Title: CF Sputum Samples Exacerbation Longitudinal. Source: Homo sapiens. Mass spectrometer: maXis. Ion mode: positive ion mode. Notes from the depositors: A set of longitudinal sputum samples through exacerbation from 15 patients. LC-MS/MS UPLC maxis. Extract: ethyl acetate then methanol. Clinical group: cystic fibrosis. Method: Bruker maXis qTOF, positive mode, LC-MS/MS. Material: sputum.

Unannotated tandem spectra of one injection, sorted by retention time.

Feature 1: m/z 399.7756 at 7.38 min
• 281.173	302
• 289.158	343
• 295.196	278
• 299.187	333
• 313.208	835
• 321.212	927
• 331.216	598
• 339.226	999
• 340.228	495
• 357.235	501

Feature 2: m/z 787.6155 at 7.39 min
• 184.075	999
• 185.079	79
• 186.093	73
• 464.307	52
• 603.527	60
• 604.540	66
• 605.556	98
• 783.578	63
• 784.600	102
• 785.592	49

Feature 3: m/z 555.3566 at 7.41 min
• 105.113	307
• 185.080	359
• 212.136	297
• 357.194	437
• 358.185	281
• 381.176	302
• 409.295	677
• 451.368	395
• 536.105	349
• 555.361	999

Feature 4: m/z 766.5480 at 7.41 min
• 120.003	181
• 184.077	999
• 185.079	421
• 344.133	181
• 381.129	195
• 419.247	181
• 485.262	240
• 577.537	178
• 707.517	198
• 766.547	955

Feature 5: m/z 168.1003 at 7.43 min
• 107.085	999
• 124.979	983
• 125.987	907
• 134.941	553
• 146.994	876
• 152.956	860

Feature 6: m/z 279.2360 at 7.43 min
• 95.086	508
• 97.041	473
• 116.934	579
• 123.117	999
• 147.120	482
• 154.943	526
• 202.044	491
• 212.922	526
• 222.928	500
• 240.002	508

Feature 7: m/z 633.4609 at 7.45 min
• 135.011	73
• 285.182	85
• 425.017	80
• 458.823	84
• 472.882	80
• 521.695	89
• 560.168	105
• 560.465	74
• 595.387	75
• 633.462	999

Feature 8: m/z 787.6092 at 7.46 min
• 146.987	47
• 184.076	999
• 185.079	109
• 464.322	49
• 601.504	45
• 604.542	53
• 605.563	57
• 606.550	79
• 724.519	62
• 725.499	52

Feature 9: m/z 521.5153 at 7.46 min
• 184.077	860
• 313.208	823
• 352.292	601
• 387.692	546
• 392.862	601
• 425.891	537
• 437.852	527
• 442.486	999
• 451.503	546
• 478.330	768

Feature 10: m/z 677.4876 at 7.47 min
• 137.063	80
• 158.965	90
• 184.076	112
• 264.269	87
• 273.195	79
• 279.174	79
• 598.728	93
• 635.393	79
• 641.118	83
• 677.488	999

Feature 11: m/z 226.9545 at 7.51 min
• 98.979	387
• 101.949	999
• 113.966	443
• 114.915	431
• 142.974	381
• 191.944	393
• 193.923	468
• 200.952	450
• 210.120	425
• 225.142	387

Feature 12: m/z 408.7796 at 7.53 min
• 295.196	744
• 313.210	375
• 319.213	385
• 331.218	999
• 332.222	453
• 337.216	463
• 339.229	552
• 365.274	370
• 370.885	437
• 374.283	370

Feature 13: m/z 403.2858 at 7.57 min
• 188.920	578
• 246.971	660
• 250.257	990
• 296.204	651
• 299.283	586
• 316.204	568
• 337.200	999
• 339.228	816
• 355.876	632
• 358.064	733

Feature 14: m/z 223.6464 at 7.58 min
• 100.975	331
• 112.991	611
• 131.006	378
• 140.968	368
• 141.940	342
• 158.971	999
• 162.013	300
• 167.022	305
• 176.982	487
• 200.002	295

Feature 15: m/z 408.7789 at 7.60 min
• 184.075	306
• 292.927	243
• 293.909	243
• 295.196	764
• 313.211	999
• 314.217	613
• 329.892	239
• 331.219	793
• 333.212	248
• 352.882	260

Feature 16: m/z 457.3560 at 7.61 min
• 163.023	33
• 228.986	27
• 261.236	26
• 275.096	24
• 295.199	50
• 301.204	25
• 313.212	61
• 331.218	51
• 339.226	24
• 457.356	999

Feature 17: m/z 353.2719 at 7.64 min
• 97.104	269
• 131.001	427
• 132.004	312
• 149.015	254
• 223.051	294
• 242.085	235
• 295.199	235
• 296.200	244
• 313.208	999
• 331.218	779

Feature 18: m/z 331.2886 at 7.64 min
• 95.085	999
• 109.104	654
• 110.105	315
• 117.091	192
• 123.118	762
• 124.050	201
• 125.134	195
• 135.124	198
• 137.131	351
• 240.277	195

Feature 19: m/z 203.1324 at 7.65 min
• 97.989	237
• 98.975	475
• 112.993	579
• 131.002	999
• 145.001	241
• 148.109	400
• 149.013	437
• 149.123	275
• 167.073	229
• 181.025	237

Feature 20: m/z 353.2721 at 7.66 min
• 131.002	652
• 132.005	308
• 134.994	347
• 149.016	330
• 295.193	376
• 296.203	383
• 313.206	623
• 314.212	519
• 331.220	401
• 332.219	999

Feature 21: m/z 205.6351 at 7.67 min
• 98.978	249
• 100.990	98
• 102.965	98
• 112.992	202
• 113.991	106
• 116.966	142
• 117.069	111
• 125.989	111
• 131.004	999
• 149.015	396

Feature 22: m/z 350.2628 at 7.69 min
• 109.106	275
• 110.106	287
• 112.031	999
• 147.116	283
• 161.100	275
• 223.056	356
• 224.065	320
• 231.146	425
• 240.144	275
• 313.209	631

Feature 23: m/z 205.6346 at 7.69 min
• 105.068	398
• 110.104	420
• 112.993	463
• 116.992	398
• 120.047	470
• 131.004	999
• 161.057	463
• 173.952	449
• 182.985	543
• 197.048	470

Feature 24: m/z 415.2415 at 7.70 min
• 125.003	275
• 265.143	301
• 295.202	416
• 296.202	311
• 313.206	999
• 314.211	209
• 331.218	979
• 332.218	241
• 339.223	379
• 413.327	382

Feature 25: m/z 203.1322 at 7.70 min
• 105.005	504
• 112.990	623
• 131.002	999
• 135.034	521
• 138.965	589
• 144.001	546
• 172.116	521
• 176.983	726
• 179.047	546
• 185.051	504

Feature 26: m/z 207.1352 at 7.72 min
• 105.072	250
• 107.089	268
• 113.043	254
• 124.117	272
• 126.006	254
• 131.002	999
• 134.937	291
• 140.955	263
• 199.068	281
• 201.945	300

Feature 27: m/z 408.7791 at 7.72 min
• 260.918	485
• 295.195	610
• 313.211	691
• 317.208	543
• 331.220	999
• 332.227	602
• 335.198	500
• 337.213	536
• 357.246	551
• 363.184	492

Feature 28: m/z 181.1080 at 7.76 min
• 119.021	760
• 119.089	954
• 121.107	999
• 124.995	969
• 128.985	939
• 134.941	910
• 140.960	731
• 147.993	731
• 161.017	984
• 168.018	969

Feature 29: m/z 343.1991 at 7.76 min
• 97.965	157
• 105.004	154
• 123.008	119
• 128.993	107
• 161.136	148
• 165.023	148
• 211.064	240
• 217.048	125
• 257.099	116
• 343.198	999

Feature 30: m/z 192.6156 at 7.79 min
• 97.968	376
• 100.951	441
• 110.008	376
• 110.974	999
• 116.074	394
• 131.031	364
• 132.058	447
• 145.003	353
• 167.047	376
• 178.993	411

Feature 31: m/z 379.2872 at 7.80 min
• 111.981	583
• 155.015	574
• 163.109	583
• 230.084	583
• 276.889	574
• 312.920	990
• 319.196	684
• 330.880	620
• 335.187	611
• 339.220	999

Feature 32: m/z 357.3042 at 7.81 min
• 93.070	205
• 107.086	205
• 121.102	999
• 130.999	223
• 135.119	257
• 157.021	214
• 319.197	426
• 321.211	308
• 337.208	462
• 339.216	353

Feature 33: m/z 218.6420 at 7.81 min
• 95.086	177
• 98.975	300
• 107.088	193
• 111.084	179
• 112.993	249
• 121.101	190
• 131.003	999
• 133.103	185
• 149.014	704
• 149.139	214

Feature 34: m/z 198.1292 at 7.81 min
• 109.061	443
• 131.003	431
• 134.944	693
• 136.032	425
• 138.953	400
• 144.061	356
• 144.147	406
• 156.964	999
• 158.971	549
• 176.985	531

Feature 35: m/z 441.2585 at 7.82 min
• 112.994	144
• 123.044	148
• 180.961	157
• 319.202	189
• 321.217	522
• 322.215	178
• 323.096	150
• 337.207	302
• 339.226	999
• 340.226	366

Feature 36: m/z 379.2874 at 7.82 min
• 92.026	290
• 149.014	265
• 319.199	905
• 321.217	367
• 322.220	269
• 328.848	286
• 336.216	265
• 337.208	999
• 355.222	457
• 379.288	380

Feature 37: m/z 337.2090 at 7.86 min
• 166.022	525
• 184.075	728
• 198.913	457
• 237.101	466
• 257.895	508
• 264.269	500
• 319.197	999
• 330.945	719
• 333.263	474
• 337.205	847

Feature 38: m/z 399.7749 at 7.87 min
• 173.076	256
• 295.199	320
• 313.205	461
• 321.212	784
• 322.219	434
• 330.844	242
• 331.220	373
• 339.224	999
• 340.229	333
• 357.231	320

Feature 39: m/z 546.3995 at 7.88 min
• 119.086	999
• 133.066	304
• 218.935	257
• 258.045	266
• 336.186	253
• 374.382	729
• 392.397	476
• 472.359	257
• 530.524	291
• 544.212	309

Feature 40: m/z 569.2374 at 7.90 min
• 107.087	59
• 161.143	67
• 176.994	58
• 292.685	67
• 319.208	58
• 350.744	59
• 362.871	67
• 434.875	64
• 525.341	80
• 569.238	999

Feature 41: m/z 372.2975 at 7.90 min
• 99.030	194
• 101.041	246
• 105.002	194
• 230.930	160
• 268.303	999
• 269.306	302
• 283.248	231
• 292.308	173
• 326.289	967
• 327.294	287

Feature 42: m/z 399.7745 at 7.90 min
• 146.982	140
• 295.195	187
• 313.209	443
• 321.214	457
• 327.893	126
• 331.216	187
• 339.226	999
• 340.231	173
• 348.868	130
• 357.236	649

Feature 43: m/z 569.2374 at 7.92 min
• 208.000	81
• 286.888	78
• 340.234	74
• 361.269	85
• 367.297	74
• 408.804	72
• 457.205	80
• 471.200	72
• 478.338	108
• 569.234	999

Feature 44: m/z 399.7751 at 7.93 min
• 227.087	155
• 295.201	214
• 296.905	168
• 313.207	319
• 321.215	759
• 331.218	410
• 339.224	999
• 340.230	364
• 357.235	347
• 358.240	157

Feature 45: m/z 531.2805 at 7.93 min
• 119.086	999
• 120.091	104
• 130.055	97
• 133.068	230
• 135.117	111
• 177.093	99
• 207.105	109
• 352.939	106
• 376.856	101
• 504.334	109

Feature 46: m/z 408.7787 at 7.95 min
• 295.201	999
• 299.194	819
• 313.209	729
• 317.187	778
• 330.388	655
• 331.219	884
• 332.225	679
• 339.218	876
• 359.248	991
• 385.806	770

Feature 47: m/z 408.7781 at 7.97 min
• 112.120	333
• 238.165	308
• 295.201	605
• 309.866	323
• 313.207	999
• 326.863	414
• 328.015	313
• 331.216	570
• 338.211	469
• 361.212	459

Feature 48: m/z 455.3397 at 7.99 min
• 122.112	199
• 165.057	228
• 169.026	221
• 233.091	208
• 268.152	195
• 301.698	238
• 321.210	257
• 331.213	225
• 432.202	319
• 455.338	999

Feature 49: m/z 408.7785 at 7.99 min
• 253.970	391
• 295.202	505
• 313.209	755
• 319.208	391
• 320.892	342
• 326.295	369
• 331.220	999
• 334.868	391
• 372.107	407
• 376.794	337

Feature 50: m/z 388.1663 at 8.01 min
• 147.118	999
• 148.121	125
• 161.136	224
• 182.964	145
• 189.168	149
• 280.081	130
• 345.236	173
• 356.148	155
• 365.159	199
• 372.161	168

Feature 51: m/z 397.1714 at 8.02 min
• 147.119	999
• 161.135	129
• 321.213	182
• 331.216	101
• 339.226	312
• 340.235	152
• 356.146	206
• 357.234	233
• 365.148	364
• 374.160	101

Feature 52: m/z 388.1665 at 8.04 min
• 113.056	188
• 147.120	952
• 148.122	311
• 161.136	359
• 197.949	200
• 320.871	188
• 331.218	229
• 345.216	999
• 349.224	185
• 365.150	188

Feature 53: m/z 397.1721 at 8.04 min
• 147.118	999
• 161.132	661
• 205.910	323
• 262.929	312
• 308.204	275
• 321.215	368
• 331.220	409
• 339.222	683
• 356.146	457
• 365.154	320

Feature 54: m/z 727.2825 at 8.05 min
• 146.980	117
• 337.278	280
• 413.274	97
• 478.328	203
• 479.357	110
• 504.339	91
• 659.297	999
• 660.298	332
• 661.278	122
• 661.311	93

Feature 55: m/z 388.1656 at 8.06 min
• 147.119	999
• 189.167	818
• 224.912	609
• 301.218	657
• 329.394	761
• 343.199	647
• 345.217	818
• 356.150	580
• 363.212	809
• 365.153	638

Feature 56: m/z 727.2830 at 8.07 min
• 184.081	235
• 311.265	278
• 337.277	687
• 338.276	305
• 392.309	325
• 553.268	285
• 659.296	999
• 660.299	228
• 667.492	248
• 669.450	238

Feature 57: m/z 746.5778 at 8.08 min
• 95.086	59
• 184.076	999
• 185.081	107
• 265.263	68
• 364.263	99
• 385.278	199
• 605.555	228
• 606.554	107
• 607.520	62
• 746.577	83

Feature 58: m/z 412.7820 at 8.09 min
• 184.079	322
• 240.033	419
• 295.196	359
• 301.144	439
• 321.214	362
• 325.211	415
• 339.224	999
• 343.200	423
• 345.208	383
• 357.238	443

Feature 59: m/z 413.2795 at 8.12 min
• 216.981	182
• 319.192	304
• 321.213	589
• 322.218	231
• 339.223	999
• 340.223	213
• 343.203	210
• 357.234	389
• 363.166	197
• 371.766	200

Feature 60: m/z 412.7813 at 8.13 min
• 222.189	232
• 301.147	236
• 313.213	383
• 315.216	269
• 321.217	999
• 322.226	277
• 339.223	914
• 340.229	339
• 357.234	354
• 359.261	265

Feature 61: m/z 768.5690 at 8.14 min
• 164.010	108
• 184.075	999
• 185.079	249
• 195.004	118
• 226.949	81
• 425.327	87
• 585.486	91
• 626.520	98
• 627.546	89
• 708.512	91

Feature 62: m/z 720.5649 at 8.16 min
• 123.853	114
• 184.077	999
• 185.080	243
• 186.088	122
• 436.786	121
• 530.771	119
• 542.509	117
• 558.812	136
• 577.515	197
• 720.567	129

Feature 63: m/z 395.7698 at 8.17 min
• 104.109	500
• 175.001	515
• 268.172	507
• 270.170	553
• 313.204	699
• 331.211	999
• 339.215	630
• 343.207	500
• 372.925	507
• 394.217	653

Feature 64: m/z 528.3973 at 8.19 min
• 119.083	399
• 166.092	371
• 339.222	962
• 340.224	422
• 357.221	481
• 399.773	454
• 478.344	999
• 479.341	445
• 504.352	449
• 505.346	390

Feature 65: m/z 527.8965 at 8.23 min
• 276.772	343
• 313.210	415
• 321.211	466
• 339.227	999
• 357.241	330
• 399.303	279
• 399.780	292
• 409.295	372
• 478.337	825
• 504.340	296

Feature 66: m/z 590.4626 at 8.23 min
• 104.108	999
• 184.075	576
• 207.148	210
• 313.206	303
• 423.795	232
• 461.842	284
• 468.831	281
• 496.847	251
• 504.361	217
• 590.458	587

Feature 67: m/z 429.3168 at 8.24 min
• 95.088	308
• 154.981	308
• 157.074	313
• 215.188	323
• 268.299	999
• 298.079	343
• 311.293	527
• 326.295	835
• 328.293	303
• 341.219	328

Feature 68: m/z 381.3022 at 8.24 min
• 95.090	368
• 112.028	338
• 131.001	308
• 209.089	308
• 223.050	333
• 259.169	328
• 295.199	999
• 298.897	308
• 313.203	368
• 342.234	323

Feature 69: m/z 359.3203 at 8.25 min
• 95.085	462
• 109.103	999
• 110.106	266
• 111.120	262
• 123.044	229
• 135.115	229
• 205.085	216
• 299.218	279
• 314.878	241
• 331.202	237

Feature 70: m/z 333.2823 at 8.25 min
• 105.068	577
• 107.087	853
• 117.074	560
• 119.087	999
• 121.104	788
• 123.117	487
• 131.088	503
• 133.099	520
• 135.115	926
• 136.125	503

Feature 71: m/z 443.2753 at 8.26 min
• 159.003	108
• 213.096	95
• 319.202	108
• 323.231	609
• 327.234	141
• 341.239	999
• 342.246	244
• 359.252	537
• 360.251	90
• 377.251	223

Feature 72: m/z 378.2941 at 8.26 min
• 112.028	999
• 121.034	164
• 149.015	91
• 223.052	501
• 224.055	96
• 245.162	824
• 246.166	112
• 323.233	89
• 341.238	205
• 359.247	114

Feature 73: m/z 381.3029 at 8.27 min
• 103.024	300
• 112.029	999
• 131.004	703
• 223.053	468
• 251.133	264
• 270.314	288
• 323.235	496
• 324.229	603
• 341.240	651
• 360.257	352

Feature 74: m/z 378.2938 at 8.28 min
• 112.029	999
• 131.004	188
• 223.051	479
• 245.160	621
• 249.265	77
• 267.271	65
• 323.229	174
• 341.240	156
• 341.307	84
• 359.251	115

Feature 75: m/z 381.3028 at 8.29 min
• 112.028	347
• 119.020	276
• 131.003	999
• 265.149	310
• 321.211	626
• 324.233	336
• 339.224	306
• 340.223	332
• 341.240	354
• 359.247	369

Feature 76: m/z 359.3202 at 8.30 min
• 95.086	825
• 99.084	438
• 109.102	528
• 131.005	548
• 153.025	393
• 253.108	387
• 323.224	638
• 324.234	496
• 339.223	812
• 341.243	999

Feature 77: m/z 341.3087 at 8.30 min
• 93.073	289
• 109.100	160
• 168.150	173
• 223.105	162
• 227.097	187
• 261.149	182
• 321.212	696
• 322.217	283
• 323.229	253
• 339.226	999

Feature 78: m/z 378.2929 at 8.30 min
• 112.030	507
• 168.065	514
• 232.967	550
• 245.149	528
• 321.221	775
• 323.225	637
• 339.221	992
• 340.230	702
• 341.234	999
• 357.234	673

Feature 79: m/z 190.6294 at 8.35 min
• 108.905	379
• 134.096	817
• 148.114	445
• 149.121	539
• 149.929	175
• 150.126	999
• 151.132	438
• 159.025	365
• 159.091	335
• 173.107	387

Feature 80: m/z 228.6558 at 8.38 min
• 97.996	229
• 98.104	289
• 99.986	284
• 112.993	279
• 116.001	349
• 131.006	999
• 149.013	508
• 151.049	322
• 209.155	251
• 226.215	273

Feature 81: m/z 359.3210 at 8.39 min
• 95.085	999
• 96.091	288
• 97.102	214
• 109.103	970
• 117.093	215
• 123.119	946
• 137.132	235
• 151.151	249
• 286.282	184
• 342.242	200

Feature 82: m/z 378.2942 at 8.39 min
• 112.028	652
• 131.004	283
• 223.053	654
• 245.161	999
• 254.174	222
• 323.229	331
• 341.242	602
• 341.310	282
• 359.252	628
• 378.296	402

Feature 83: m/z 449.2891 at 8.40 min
• 104.996	343
• 137.022	337
• 206.038	372
• 286.312	325
• 329.244	845
• 331.217	319
• 381.302	999
• 382.299	556
• 424.246	360
• 447.257	349

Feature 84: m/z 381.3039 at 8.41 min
• 131.002	999
• 153.005	525
• 223.051	389
• 323.234	787
• 324.234	328
• 341.240	656
• 342.239	510
• 359.253	949
• 360.255	726
• 381.303	490

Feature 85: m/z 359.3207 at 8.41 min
• 95.087	519
• 97.103	213
• 107.090	303
• 109.103	999
• 110.109	306
• 111.119	470
• 123.119	480
• 124.121	476
• 222.913	206
• 285.273	196

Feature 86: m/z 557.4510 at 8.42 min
• 245.159	53
• 378.294	999
• 378.389	26
• 378.796	535
• 379.296	124
• 379.787	29
• 380.287	66
• 387.799	37
• 398.805	34
• 554.271	25

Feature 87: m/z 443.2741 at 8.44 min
• 125.025	309
• 220.936	270
• 236.097	261
• 323.231	939
• 324.230	352
• 341.240	999
• 359.250	558
• 371.278	369
• 381.296	313
• 385.263	257

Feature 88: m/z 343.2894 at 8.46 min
• 93.073	191
• 184.075	804
• 185.072	219
• 249.263	187
• 250.937	211
• 255.294	183
• 264.272	999
• 264.323	251
• 265.277	398
• 302.179	183

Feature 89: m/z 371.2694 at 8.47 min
• 104.109	999
• 162.950	671
• 163.148	464
• 184.072	492
• 244.133	500
• 258.041	692
• 264.273	913
• 322.913	442
• 362.268	849
• 362.766	856

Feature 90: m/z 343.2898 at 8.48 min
• 138.134	113
• 163.076	107
• 184.075	999
• 185.079	174
• 225.100	107
• 236.941	143
• 256.261	119
• 264.267	393
• 265.276	195
• 276.951	110

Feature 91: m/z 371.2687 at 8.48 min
• 104.107	323
• 149.011	274
• 162.948	306
• 244.140	260
• 257.156	263
• 258.041	491
• 261.162	277
• 264.268	466
• 362.263	999
• 363.269	327

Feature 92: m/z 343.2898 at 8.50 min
• 179.070	107
• 184.075	999
• 185.078	192
• 212.922	124
• 256.278	103
• 261.162	118
• 264.271	543
• 265.276	140
• 303.235	97
• 311.753	109

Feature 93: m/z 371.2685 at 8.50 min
• 162.947	315
• 198.969	445
• 252.150	416
• 259.993	290
• 264.271	319
• 326.741	275
• 356.263	271
• 362.264	999
• 369.437	536
• 371.266	431

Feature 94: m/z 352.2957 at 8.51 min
• 104.109	34
• 125.001	103
• 137.100	26
• 151.157	26
• 184.076	999
• 185.078	30
• 256.266	54
• 264.272	706
• 264.333	27
• 265.272	175

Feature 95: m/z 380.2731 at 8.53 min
• 112.038	525
• 138.125	594
• 158.970	474
• 212.145	568
• 213.172	508
• 223.092	456
• 240.169	603
• 278.912	500
• 316.721	603
• 372.284	999

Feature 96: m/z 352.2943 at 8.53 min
• 121.098	34
• 125.002	65
• 126.000	21
• 184.076	999
• 185.078	94
• 256.264	59
• 264.272	676
• 265.274	135
• 266.276	30
• 350.181	30

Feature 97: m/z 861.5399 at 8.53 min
• 308.015	141
• 561.522	177
• 666.500	282
• 667.494	311
• 725.563	999
• 726.568	492
• 727.557	248
• 727.592	177
• 790.582	324
• 794.600	156

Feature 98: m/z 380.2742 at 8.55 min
• 112.040	999
• 281.116	387
• 282.918	458
• 319.201	354
• 362.765	406
• 363.269	387
• 364.328	412
• 365.331	412
• 372.276	451
• 378.221	374

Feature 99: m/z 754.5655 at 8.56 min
• 184.076	826
• 363.301	309
• 364.267	327
• 513.333	266
• 613.555	334
• 666.498	431
• 704.596	359
• 725.565	999
• 726.572	978
• 751.552	270

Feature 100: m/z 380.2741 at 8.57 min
• 99.047	999
• 109.104	770
• 112.038	851
• 135.004	864
• 248.054	770
• 248.139	716
• 320.283	716
• 363.402	716
• 364.329	783
• 372.284	756

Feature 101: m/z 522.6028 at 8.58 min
• 104.105	76
• 158.970	63
• 184.077	112
• 240.029	67
• 264.266	53
• 350.387	104
• 368.389	59
• 436.217	53
• 471.153	55
• 522.602	999

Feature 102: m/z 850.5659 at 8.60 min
• 184.074	999
• 186.075	344
• 577.756	310
• 599.517	369
• 723.506	320
• 725.566	330
• 782.575	630
• 783.579	320
• 791.576	290
• 848.654	374

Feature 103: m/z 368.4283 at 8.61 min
• 132.999	128
• 154.941	141
• 162.949	162
• 180.962	234
• 240.032	134
• 264.276	146
• 272.159	162
• 353.320	146
• 362.765	157
• 368.430	999

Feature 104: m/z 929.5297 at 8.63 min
• 226.949	153
• 233.170	145
• 666.479	235
• 674.395	155
• 700.910	170
• 725.568	999
• 726.568	354
• 727.569	187
• 790.583	153
• 816.596	162

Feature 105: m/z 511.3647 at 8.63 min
• 180.961	306
• 184.075	406
• 198.989	412
• 240.027	381
• 259.063	356
• 371.794	431
• 404.890	487
• 423.258	368
• 456.745	381
• 511.366	999

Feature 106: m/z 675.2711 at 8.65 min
• 165.088	445
• 184.074	702
• 188.098	429
• 200.952	679
• 264.272	492
• 298.922	406
• 609.769	421
• 620.436	429
• 642.425	999
• 675.276	539

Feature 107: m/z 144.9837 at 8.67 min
• 103.954	818
• 105.949	421
• 121.969	438
• 122.975	297
• 123.970	520
• 131.060	503
• 133.963	999

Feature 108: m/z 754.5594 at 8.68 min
• 146.984	382
• 184.074	999
• 418.329	207
• 542.498	292
• 549.488	285
• 571.467	210
• 666.495	352
• 697.487	290
• 723.494	222
• 725.565	310

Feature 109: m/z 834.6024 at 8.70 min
• 184.074	587
• 236.239	712
• 237.248	203
• 462.489	225
• 474.466	223
• 475.477	245
• 492.485	999
• 493.487	362
• 647.507	239
• 726.542	239

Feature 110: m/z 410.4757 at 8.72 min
• 140.956	74
• 162.948	197
• 198.981	77
• 264.272	317
• 321.160	76
• 321.210	114
• 339.227	237
• 363.265	84
• 365.331	82
• 410.475	999

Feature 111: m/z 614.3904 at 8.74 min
• 126.056	145
• 138.056	772
• 168.067	999
• 169.075	145
• 186.078	500
• 204.089	600
• 264.271	480
• 366.143	304
• 520.517	404
• 521.516	253

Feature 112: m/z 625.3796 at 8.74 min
• 138.056	145
• 264.271	999
• 431.350	138
• 502.501	417
• 503.511	159
• 505.535	136
• 520.516	149
• 616.368	327
• 616.878	205
• 622.045	203

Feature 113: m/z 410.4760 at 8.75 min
• 162.949	292
• 184.073	170
• 223.089	122
• 240.030	114
• 258.045	171
• 264.276	150
• 322.216	171
• 339.224	266
• 356.267	114
• 410.475	999

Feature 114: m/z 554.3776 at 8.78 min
• 216.928	357
• 226.955	331
• 239.131	450
• 345.219	370
• 353.058	357
• 380.267	483
• 427.317	397
• 494.857	337
• 551.427	344
• 554.373	999

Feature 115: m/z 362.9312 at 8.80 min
• 90.977	455
• 158.969	999
• 161.135	390
• 226.952	788
• 235.171	479
• 250.257	423
• 306.229	520
• 324.242	642
• 361.170	479
• 361.371	439

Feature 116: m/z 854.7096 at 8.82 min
• 184.048	102
• 184.075	999
• 185.081	79
• 262.257	95
• 441.211	76
• 447.903	96
• 781.560	91
• 783.579	131
• 784.581	87
• 854.715	127

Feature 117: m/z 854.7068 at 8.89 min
• 104.111	125
• 184.076	999
• 185.079	187
• 186.079	153
• 247.967	109
• 283.035	120
• 551.502	153
• 677.789	116
• 723.470	113
• 854.713	123

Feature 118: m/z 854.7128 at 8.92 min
• 184.076	999
• 185.079	421
• 597.263	193
• 635.241	190
• 768.601	156
• 782.571	247
• 783.590	286
• 790.585	195
• 798.549	213
• 854.719	252
